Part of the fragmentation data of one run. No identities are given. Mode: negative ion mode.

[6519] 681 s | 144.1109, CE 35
<peaks>
51.3756;30
58.1276;34
61.9879;100
65.8791;33
66.5538;31
71.2116;34
75.5913;35
78.9986;34
93.9350;41
</peaks>

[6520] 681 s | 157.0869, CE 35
<peaks>
59.0135;100
</peaks>

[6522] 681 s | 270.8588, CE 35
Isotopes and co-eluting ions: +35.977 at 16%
<peaks>
51.3700;75
51.6576;88
59.0134;100
94.6556;91
111.7709;75
121.6113;74
172.7913;86
180.6335;72
223.7930;79
</peaks>

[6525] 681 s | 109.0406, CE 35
<peaks>
56.8790;100
62.4277;74
67.0297;69
76.8653;74
81.1445;66
83.4743;68
86.1552;66
87.5222;64
94.9517;76
104.8996;84
</peaks>

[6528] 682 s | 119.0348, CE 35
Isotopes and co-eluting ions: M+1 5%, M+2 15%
<peaks>
59.0135;100
</peaks>

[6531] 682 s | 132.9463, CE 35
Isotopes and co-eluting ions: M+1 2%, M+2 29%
<peaks>
56.2234;15
59.0135;100
60.2799;15
64.2009;16
89.4306;14
98.6344;14
122.2922;17
127.1240;15
</peaks>

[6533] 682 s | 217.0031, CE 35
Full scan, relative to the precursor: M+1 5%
<peaks>
59.0135;100
65.0950;5
128.9722;6
174.9921;20
</peaks>

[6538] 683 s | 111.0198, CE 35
<peaks>
51.3464;68
52.1794;55
66.5553;54
75.7581;62
104.6603;61
111.0197;100
</peaks>

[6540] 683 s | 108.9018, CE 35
<peaks>
51.9032;100
56.0288;88
67.0299;97
101.8667;80
103.8497;86
</peaks>

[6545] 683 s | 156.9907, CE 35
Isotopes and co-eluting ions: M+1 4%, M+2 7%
<peaks>
59.0135;100
</peaks>

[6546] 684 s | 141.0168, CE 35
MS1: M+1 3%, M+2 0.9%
<peaks>
59.0135;100
</peaks>

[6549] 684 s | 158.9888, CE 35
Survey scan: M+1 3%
<peaks>
59.0135;100
60.0169;3
60.9927;2
61.0176;5
</peaks>

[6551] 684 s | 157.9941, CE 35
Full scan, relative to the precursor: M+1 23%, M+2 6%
<peaks>
59.0135;100
60.0169;30
</peaks>

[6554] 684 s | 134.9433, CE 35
<peaks>
59.0134;100
96.0499;38
99.9254;38
125.9468;37
</peaks>

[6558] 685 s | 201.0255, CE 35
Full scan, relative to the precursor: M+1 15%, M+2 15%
<peaks>
50.3240;13
50.5475;13
51.4218;11
52.5710;13
54.5225;11
59.0135;100
69.5277;15
99.1632;12
105.6767;12
192.5470;15
199.4942;14
</peaks>

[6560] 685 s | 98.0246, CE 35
<peaks>
53.0245;92
53.5363;98
54.3873;76
55.6197;82
56.3123;84
56.8374;100
81.3446;88
</peaks>

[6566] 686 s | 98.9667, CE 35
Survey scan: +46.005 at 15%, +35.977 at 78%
<peaks>
57.9818;28
59.0134;42
60.9926;100
71.3333;25
73.3242;25
76.2649;25
76.6831;23
86.5277;23
88.1998;25
94.3420;23
</peaks>

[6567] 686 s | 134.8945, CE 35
<peaks>
59.0135;55
92.0248;28
99.0459;26
99.1224;22
99.9253;67
131.0006;22
134.8940;100
</peaks>

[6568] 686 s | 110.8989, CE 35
<peaks>
68.5331;76
84.8757;76
88.9895;100
95.7779;78
</peaks>

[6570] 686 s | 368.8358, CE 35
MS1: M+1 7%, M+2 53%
<peaks>
59.0134;100
60.0151;84
79.8900;88
104.8789;100
132.9460;87
170.9882;94
</peaks>

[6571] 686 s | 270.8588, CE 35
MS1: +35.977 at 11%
<peaks>
59.0133;100
96.9688;75
156.9840;72
163.2067;71
175.9089;64
185.2211;72
</peaks>

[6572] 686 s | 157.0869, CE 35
<peaks>
59.0135;100
</peaks>

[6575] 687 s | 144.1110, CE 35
<peaks>
53.0175;51
56.9828;53
61.9880;100
108.9090;52
</peaks>

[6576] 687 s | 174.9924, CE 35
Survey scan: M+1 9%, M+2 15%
<peaks>
59.0134;100
61.5197;22
68.9773;22
94.0631;25
100.5068;23
106.1582;23
130.4442;26
</peaks>

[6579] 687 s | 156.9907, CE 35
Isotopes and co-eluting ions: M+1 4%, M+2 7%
<peaks>
59.0135;100
</peaks>

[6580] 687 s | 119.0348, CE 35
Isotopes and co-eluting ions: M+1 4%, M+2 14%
<peaks>
59.0135;100
</peaks>

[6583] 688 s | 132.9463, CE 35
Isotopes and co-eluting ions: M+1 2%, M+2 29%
<peaks>
59.0135;100
60.5511;14
60.9989;15
70.8223;13
74.2655;13
86.6136;16
123.5830;18
128.2219;14
</peaks>

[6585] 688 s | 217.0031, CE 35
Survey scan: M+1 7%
<peaks>
59.0135;100
93.1123;6
100.8557;7
174.9922;32
217.0023;10
</peaks>

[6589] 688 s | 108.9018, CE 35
<peaks>
51.3263;80
51.6685;88
53.2174;78
80.5518;87
83.4215;82
84.8949;100
86.5040;96
88.9046;74
99.5875;76
</peaks>

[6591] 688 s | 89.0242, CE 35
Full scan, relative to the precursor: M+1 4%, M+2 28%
<peaks>
50.3518;38
52.1771;41
53.6261;39
55.7679;36
59.0134;44
63.0882;34
66.3191;34
67.6946;34
70.5342;33
89.0239;100
</peaks>

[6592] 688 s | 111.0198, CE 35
<peaks>
50.2169;35
53.3996;38
60.6907;34
66.9622;38
69.5358;33
84.3362;39
105.2101;35
107.2322;37
109.1193;36
111.0193;100
</peaks>

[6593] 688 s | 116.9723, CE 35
<peaks>
59.0134;100
71.9598;37
75.0082;54
99.9251;96
</peaks>

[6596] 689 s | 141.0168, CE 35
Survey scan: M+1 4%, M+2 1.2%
<peaks>
59.0135;100
</peaks>

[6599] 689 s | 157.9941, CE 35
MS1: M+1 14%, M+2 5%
<peaks>
59.0135;100
60.0169;25
</peaks>

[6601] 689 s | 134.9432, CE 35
<peaks>
59.0133;100
96.8851;28
99.9252;61
107.0360;33
</peaks>

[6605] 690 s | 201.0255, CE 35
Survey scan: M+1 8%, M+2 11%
<peaks>
50.2056;14
59.0136;100
59.3637;14
66.0608;14
69.9831;15
71.5615;14
74.5610;14
77.2014;14
105.6633;13
</peaks>

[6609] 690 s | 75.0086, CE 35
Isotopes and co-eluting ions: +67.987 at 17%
<peaks>
50.5269;48
51.3017;45
52.4321;46
52.9759;49
56.9728;45
59.6192;47
70.1887;47
70.4727;49
75.0084;100
</peaks>

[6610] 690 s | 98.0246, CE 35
<peaks>
56.6693;91
56.6766;100
58.8382;79
67.6042;82
84.0382;79
93.8360;77
</peaks>

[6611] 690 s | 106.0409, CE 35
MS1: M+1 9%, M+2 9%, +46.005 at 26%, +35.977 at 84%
<peaks>
57.0795;8
59.0135;100
59.9222;9
60.0167;18
64.9646;9
66.0154;8
68.0566;8
</peaks>

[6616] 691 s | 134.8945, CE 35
<peaks>
58.0481;16
59.0134;42
99.9254;31
134.8942;100
</peaks>

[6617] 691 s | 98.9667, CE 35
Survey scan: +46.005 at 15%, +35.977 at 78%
<peaks>
52.9556;28
59.0133;45
60.9926;100
</peaks>

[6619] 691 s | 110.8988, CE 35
<peaks>
73.9120;100
</peaks>

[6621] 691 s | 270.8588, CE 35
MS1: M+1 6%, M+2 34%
<peaks>
52.3265;66
52.7582;70
54.3893;68
56.3506;77
56.7364;76
58.1765;70
72.7281;80
98.3014;72
122.7946;67
132.9459;100
174.4430;67
180.0529;84
222.5102;69
261.2224;71
</peaks>

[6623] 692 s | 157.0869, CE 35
<peaks>
59.0135;100
</peaks>

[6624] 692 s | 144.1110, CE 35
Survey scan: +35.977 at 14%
<peaks>
61.9879;100
76.0921;60
86.9158;61
140.8675;63
144.1104;87
</peaks>

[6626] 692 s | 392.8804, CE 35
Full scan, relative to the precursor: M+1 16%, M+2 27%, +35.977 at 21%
<peaks>
59.0135;100
79.0913;20
84.0579;25
108.9160;24
124.9542;24
156.9903;37
175.8827;21
202.8239;20
254.8359;25
</peaks>

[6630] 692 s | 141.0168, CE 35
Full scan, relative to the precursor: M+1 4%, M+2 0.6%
<peaks>
59.0135;100
</peaks>

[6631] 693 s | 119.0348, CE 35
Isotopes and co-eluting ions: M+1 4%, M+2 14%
<peaks>
59.0135;100
</peaks>

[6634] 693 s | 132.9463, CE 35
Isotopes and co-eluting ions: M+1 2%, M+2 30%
<peaks>
50.4105;17
54.3717;17
59.0135;100
63.3135;17
71.0134;19
86.8484;15
87.7764;14
89.4255;16
106.3698;15
117.4399;16
</peaks>

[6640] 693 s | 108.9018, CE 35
<peaks>
53.0996;91
55.9350;84
59.5943;100
59.9328;85
73.1573;82
83.0635;89
92.3542;90
104.3483;86
</peaks>

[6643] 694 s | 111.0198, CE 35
<peaks>
54.0345;67
71.0743;58
98.9657;55
111.0193;100
</peaks>

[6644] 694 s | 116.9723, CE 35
<peaks>
59.0134;100
75.0083;39
99.9253;36
</peaks>

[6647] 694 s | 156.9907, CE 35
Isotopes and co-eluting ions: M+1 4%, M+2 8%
<peaks>
59.0135;100
</peaks>

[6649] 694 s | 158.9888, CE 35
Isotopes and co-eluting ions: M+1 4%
<peaks>
59.0135;100
60.0168;4
61.0176;4
</peaks>

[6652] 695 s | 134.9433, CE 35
<peaks>
59.0134;100
99.9250;73
107.0495;41
</peaks>

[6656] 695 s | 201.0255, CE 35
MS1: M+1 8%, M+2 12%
<peaks>
59.0135;100
69.8344;13
80.6003;14
81.4099;15
173.5432;41
</peaks>

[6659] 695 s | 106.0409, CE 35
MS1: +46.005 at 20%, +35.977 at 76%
<peaks>
55.9383;7
59.0135;100
60.0167;15
65.0140;12
80.0684;9
84.0791;7
</peaks>

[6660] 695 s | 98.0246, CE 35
<peaks>
51.1864;100
55.1658;86
57.6888;85
70.4616;92
88.5257;90
</peaks>

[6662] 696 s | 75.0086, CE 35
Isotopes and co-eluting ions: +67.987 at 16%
<peaks>
54.1266;38
69.8246;40
75.0081;100
</peaks>

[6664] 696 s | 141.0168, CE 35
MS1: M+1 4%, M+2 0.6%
<peaks>
59.0135;100
</peaks>

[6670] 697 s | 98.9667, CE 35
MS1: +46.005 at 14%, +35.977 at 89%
<peaks>
59.0133;36
60.9926;100
63.3135;24
76.3440;24
76.5607;22
90.4224;25
</peaks>

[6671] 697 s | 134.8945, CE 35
<peaks>
52.9794;21
59.0134;45
99.9253;51
103.9239;23
107.0358;28
134.8940;100
</peaks>

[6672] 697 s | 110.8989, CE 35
<peaks>
57.4115;87
58.0303;95
58.1688;99
62.4363;96
63.9667;93
77.6897;94
84.2508;96
86.6396;92
87.7724;95
92.3537;100
104.5942;97
</peaks>

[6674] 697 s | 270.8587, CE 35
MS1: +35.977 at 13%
<peaks>
57.0694;61
59.0134;100
132.9459;78
159.8809;72
233.1218;61
234.8004;61
</peaks>

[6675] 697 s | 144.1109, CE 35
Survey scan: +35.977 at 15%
<peaks>
52.3265;63
55.7725;74
59.0134;100
62.1549;59
78.4511;79
78.4539;65
84.6769;77
91.5491;63
97.5655;64
99.9251;82
114.7870;65
</peaks>

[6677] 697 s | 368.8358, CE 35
<peaks>
59.0135;83
126.8681;67
132.9458;100
204.0449;50
235.1449;58
259.2311;59
</peaks>

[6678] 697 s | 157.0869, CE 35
<peaks>
59.0135;100
</peaks>

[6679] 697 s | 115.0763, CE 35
<peaks>
50.9523;69
52.0383;65
59.0134;100
64.9292;67
64.9731;63
69.0806;65
71.0497;82
71.8815;67
73.9472;69
89.0955;78
100.1132;64
100.9706;72
101.0245;65
106.0999;66
</peaks>

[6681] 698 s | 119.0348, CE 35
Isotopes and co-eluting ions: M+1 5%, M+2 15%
<peaks>
59.0135;100
</peaks>

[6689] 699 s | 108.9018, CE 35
<peaks>
63.9672;93
67.0296;100
100.8873;97
</peaks>

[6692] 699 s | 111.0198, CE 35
<peaks>
51.9124;93
52.2513;81
56.4765;92
70.2313;88
72.8291;90
76.0962;79
80.3496;80
80.7520;100
85.5223;85
</peaks>

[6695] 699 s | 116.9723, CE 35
<peaks>
56.9532;31
59.0133;100
73.0291;47
75.0082;80
99.9255;58
</peaks>

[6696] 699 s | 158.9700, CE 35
<peaks>
59.0135;100
61.0176;6
149.9991;2
</peaks>

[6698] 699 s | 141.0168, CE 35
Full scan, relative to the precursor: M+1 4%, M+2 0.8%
<peaks>
59.0135;100
</peaks>

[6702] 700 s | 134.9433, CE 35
<peaks>
59.0134;100
70.6159;58
76.2638;69
100.4598;64
</peaks>

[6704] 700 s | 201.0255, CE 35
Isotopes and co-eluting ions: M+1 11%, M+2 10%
<peaks>
59.0135;100
88.9028;14
104.0691;14
132.0839;15
166.1176;14
</peaks>

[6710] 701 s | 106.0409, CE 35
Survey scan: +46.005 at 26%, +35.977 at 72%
<peaks>
59.0135;100
60.0168;12
68.0179;10
69.9777;11
73.0889;11
79.0138;12
106.0409;12
</peaks>

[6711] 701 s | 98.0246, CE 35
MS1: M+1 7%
<peaks>
51.8831;89
55.7963;85
84.4458;99
92.8863;100
</peaks>

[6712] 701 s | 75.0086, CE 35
<peaks>
51.5891;51
54.6840;56
65.9795;53
67.1210;52
67.4208;52
75.0084;100
</peaks>

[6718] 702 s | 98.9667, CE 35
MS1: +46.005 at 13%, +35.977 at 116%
<peaks>
57.9588;32
58.0118;27
59.0134;64
60.9927;100
66.9852;26
</peaks>

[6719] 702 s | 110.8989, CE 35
<peaks>
50.3481;87
56.5818;85
57.9696;92
60.5265;100
64.3340;95
65.7448;94
70.3492;94
93.6435;98
95.3441;100
106.9272;87
</peaks>

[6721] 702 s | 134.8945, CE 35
<peaks>
59.0134;67
81.9240;26
99.9251;79
105.1319;24
107.0359;42
134.8941;100
</peaks>

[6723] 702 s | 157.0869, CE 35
<peaks>
59.0135;100
</peaks>

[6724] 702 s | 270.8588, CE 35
<peaks>
52.7230;71
59.0133;100
74.4371;73
90.4741;73
132.2193;73
132.9460;76
142.9288;71
</peaks>

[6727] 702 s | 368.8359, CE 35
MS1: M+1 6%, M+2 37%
<peaks>
59.0134;90
85.0160;60
111.8813;62
132.9457;100
154.9228;58
163.9806;77
171.1782;60
191.2093;64
</peaks>

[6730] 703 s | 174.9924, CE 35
<peaks>
58.2073;21
59.0134;100
60.3767;22
67.7200;21
76.4811;24
109.3725;30
117.5910;23
121.7287;20
123.5951;23
134.3451;22
149.9905;30
150.0092;25
151.3454;22
163.4454;23
</peaks>

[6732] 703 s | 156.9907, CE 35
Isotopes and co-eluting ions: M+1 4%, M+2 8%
<peaks>
59.0135;100
</peaks>

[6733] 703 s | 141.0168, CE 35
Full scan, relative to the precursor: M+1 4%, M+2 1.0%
<peaks>
59.0135;100
</peaks>

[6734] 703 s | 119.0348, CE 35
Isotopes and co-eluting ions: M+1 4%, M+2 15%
<peaks>
59.0135;100
</peaks>

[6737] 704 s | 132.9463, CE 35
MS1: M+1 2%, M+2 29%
<peaks>
59.0135;100
67.9485;15
71.0133;27
115.0031;34
</peaks>

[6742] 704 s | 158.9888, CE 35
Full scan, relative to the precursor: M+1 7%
<peaks>
59.0135;100
60.0168;2
61.0176;5
</peaks>

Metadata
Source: Vibrio cholerae
Acquired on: Thermo Fusion Orbitrap
This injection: genotype: wild type; method: hilic neg; strain: N16961 background; material: bacterial cells; sample source: Bacterial origin
Data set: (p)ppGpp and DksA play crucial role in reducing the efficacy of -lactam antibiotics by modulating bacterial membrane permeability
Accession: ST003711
